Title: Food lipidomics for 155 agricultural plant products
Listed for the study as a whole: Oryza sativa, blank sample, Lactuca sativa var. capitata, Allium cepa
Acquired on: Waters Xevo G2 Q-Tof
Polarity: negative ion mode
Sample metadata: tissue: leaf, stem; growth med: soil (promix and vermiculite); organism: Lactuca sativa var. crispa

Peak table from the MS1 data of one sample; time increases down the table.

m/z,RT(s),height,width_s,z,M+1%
187.940,624,3.1e2,1,-,-
142.880,625,2.0e2,2,-,-
127.047,625,2.8e2,1,-,-
699.506,625,2.6e2,1,1,35
110.037,625,2.4e2,2,-,-
320.716,625,2.9e2,6,-,-
219.846,625,1.9e2,2,-,-
199.801,626,3.4e2,1,-,-
698.477,626,2.4e2,1,-,-
106.040,626,2.0e2,3,-,-
110.044,626,1.8e2,2,-,-
697.491,626,4.3e2,3,-,-
791.422,626,3.1e2,1,-,-
694.456,627,5.0e2,5,-,-
793.434,627,1.9e2,2,-,-
670.453,627,2.8e2,4,-,-
938.529,627,2.6e2,1,-,-
698.491,627,2.5e2,3,-,-
672.471,628,6.8e2,10,-,-
181.946,628,1.7e2,1,-,-
693.457,628,6.9e2,3,-,-
136.054,628,2.8e2,2,-,-
951.516,628,2.7e2,1,-,-
669.454,629,6.4e2,3,-,-
134.037,629,6.3e2,1,-,-
673.467,629,2.6e2,3,-,-
697.479,629,6.0e2,3,-,-
670.477,629,1.8e2,2,-,-
197.810,630,2.9e2,2,-,-
320.716,630,3.0e2,5,-,-
146.965,630,2.1e2,2,-,-
231.933,630,1.9e2,2,-,-
130.039,630,1.7e2,1,-,-
144.882,631,4.5e2,3,-,-
101.935,631,2.3e2,1,-,-
158.976,631,6.3e2,4,-,-
696.462,631,4.2e2,5,-,-
123.056,632,2.1e2,2,-,-
692.432,632,1.7e2,3,-,-
322.712,632,2.2e2,2,-,-
698.489,632,2.0e2,2,-,-
669.442,633,5.2e2,2,-,-
148.047,633,3.3e2,2,-,-
670.457,633,2.3e2,3,-,-
734.457,633,2.3e2,2,-,-
219.847,633,3.8e2,2,-,-
136.052,633,2.2e2,1,-,-
697.481,633,7.0e2,3,-,-
159.980,633,1.8e2,3,-,-
698.499,634,1.8e2,2,-,-
485.290,634,1.6e2,3,-,-
756.452,634,2.4e2,3,-,-
951.523,634,2.2e2,2,-,-
144.879,634,2.4e2,3,-,-
187.942,635,1.9e2,5,-,-
123.059,635,2.1e2,4,-,-
739.443,635,1.8e2,1,-,-
134.039,635,1.8e2,1,-,-
753.431,635,2.5e2,2,-,-
195.815,635,1.9e2,2,-,-
756.440,635,3.1e2,2,-,-
670.450,635,2.2e2,1,-,-
758.453,635,2.2e2,2,-,-
137.010,636,2.5e2,1,-,-
113.000,636,2.3e2,1,-,-
937.548,636,1.8e2,3,-,-
486.290,637,2.4e2,1,-,-
691.445,637,1.9e2,1,-,-
698.489,637,1.7e2,3,-,-
322.715,637,3.2e2,4,-,-
842.598,637,1.7e2,2,-,-
101.934,637,1.6e2,3,-,-
672.474,638,4.9e2,4,-,-
697.484,638,4.7e2,6,-,-
320.716,638,4.7e2,1,-,-
142.884,638,2.2e2,3,-,-
134.039,639,1.8e2,3,-,-
158.977,639,6.6e2,2,-,-
197.807,639,3.0e2,3,-,-
123.055,639,1.8e2,5,-,-
144.882,640,3.9e2,6,-,-
146.880,640,2.9e2,2,-,-
692.437,640,2.0e2,3,-,-
106.037,640,2.7e2,2,-,-
756.465,640,2.1e2,2,-,-
137.009,640,1.8e2,2,-,-
157.936,640,1.8e2,2,-,-
735.470,640,1.7e2,3,-,-
938.541,640,2.4e2,2,-,-
106.044,640,2.1e2,5,-,-
142.884,640,4.2e2,2,-,-
121.041,640,2.2e2,2,-,-
138.021,640,2.0e2,1,-,-
673.468,641,3.8e2,2,-,-
139.010,641,3.8e2,2,-,-
187.940,641,1.9e2,5,-,-
320.713,641,2.1e2,2,-,-
670.448,642,3.4e2,2,-,-
734.475,642,2.9e2,2,-,-
699.501,642,1.8e2,1,-,-
151.054,642,2.2e2,3,-,-
691.434,643,2.8e2,4,-,-
150.067,643,1.8e2,3,-,-
110.037,643,2.2e2,2,-,-
142.880,645,4.6e2,1,-,-
144.881,645,3.6e2,2,-,-
794.442,645,1.7e2,1,-,-
697.479,645,6.8e2,3,-,-
138.023,645,2.2e2,2,-,-
187.944,646,2.9e2,2,-,-
694.452,646,4.8e2,2,-,-
127.050,646,3.2e2,2,-,-
739.450,646,2.2e2,1,-,-
158.978,646,5.5e2,2,-,-
670.452,646,3.3e2,2,-,-
102.934,646,2.3e2,2,-,-
182.835,646,1.6e2,2,-,-
123.057,647,3.1e2,1,-,-
758.459,647,2.5e2,2,-,-
124.052,647,3.4e2,1,-,-
201.959,647,1.9e2,2,-,-
106.042,647,2.5e2,4,-,-
757.463,647,1.6e2,2,-,-
148.051,647,2.3e2,3,-,-
136.894,647,1.9e2,1,-,-
780.445,647,1.6e2,1,-,-
158.974,648,6.5e2,4,-,-
672.476,648,4.0e2,3,-,-
320.717,648,4.4e2,1,-,-
142.883,648,2.7e2,4,-,-
197.808,648,2.7e2,2,-,-
939.538,648,1.8e2,1,-,-
322.719,648,3.4e2,1,-,-
937.534,648,3.1e2,6,-,-
157.931,649,1.8e2,3,-,-
158.977,649,4.2e2,1,-,-
694.459,649,3.6e2,4,-,-
793.446,649,1.9e2,1,-,-
672.461,649,6.9e2,2,-,-
698.491,650,1.7e2,1,-,-
226.902,650,1.6e2,4,-,-
201.957,650,1.8e2,2,-,-
110.039,650,2.3e2,2,-,-
144.882,651,5.1e2,5,-,-
169.877,651,1.9e2,2,-,-
123.058,651,2.2e2,1,-,-
231.929,651,2.1e2,1,-,-
673.474,651,3.7e2,2,-,-
938.540,651,2.2e2,1,-,-
142.879,652,2.1e2,2,-,-
197.803,652,2.0e2,3,-,-
758.471,652,3.0e2,2,-,-
187.940,652,2.7e2,4,-,-
698.480,652,3.3e2,1,-,-
150.069,652,1.6e2,2,-,-
756.451,653,3.8e2,3,-,-
322.714,653,3.7e2,5,-,-
201.800,653,3.0e2,2,-,-
106.039,653,2.4e2,3,-,-
263.888,653,1.9e2,1,-,-
672.470,654,6.9e2,4,-,-
669.451,654,5.6e2,4,-,-
113.001,655,1.9e2,2,-,-
691.426,655,3.5e2,1,-,-
136.052,656,1.9e2,2,-,-
669.460,657,6.8e2,2,-,-
142.883,657,2.4e2,1,-,-
320.720,657,2.4e2,3,-,-
197.807,657,2.1e2,3,-,-
123.058,657,1.8e2,1,-,-
734.449,657,2.3e2,1,-,-
101.933,657,2.1e2,1,-,-
735.462,657,1.8e2,2,-,-
127.049,657,2.5e2,2,-,-
699.496,657,2.1e2,1,-,-
698.479,658,2.2e2,1,-,-
146.963,658,1.8e2,2,-,-
148.050,658,1.8e2,1,-,-
697.477,659,6.3e2,5,-,-
669.451,659,6.1e2,7,-,-
322.712,659,5.0e2,1,-,-
691.438,659,4.8e2,1,-,-
729.437,659,2.0e2,2,-,-
320.714,659,2.0e2,3,-,-
694.448,659,6.0e2,2,-,-
672.470,659,6.7e2,4,-,-
769.428,660,2.4e2,1,-,-
124.051,660,2.0e2,3,-,-
670.452,660,3.7e2,1,-,-
697.483,660,4.8e2,4,-,-
106.040,660,2.0e2,2,-,-
201.957,661,1.9e2,2,-,-
673.481,661,2.9e2,6,-,-
698.485,661,3.4e2,1,-,-
148.051,662,2.6e2,4,-,-
144.886,662,2.3e2,1,-,-
734.465,662,2.0e2,3,-,-
320.713,662,1.6e2,2,-,-
696.466,662,6.2e2,5,-,-
162.891,662,2.2e2,2,-,-
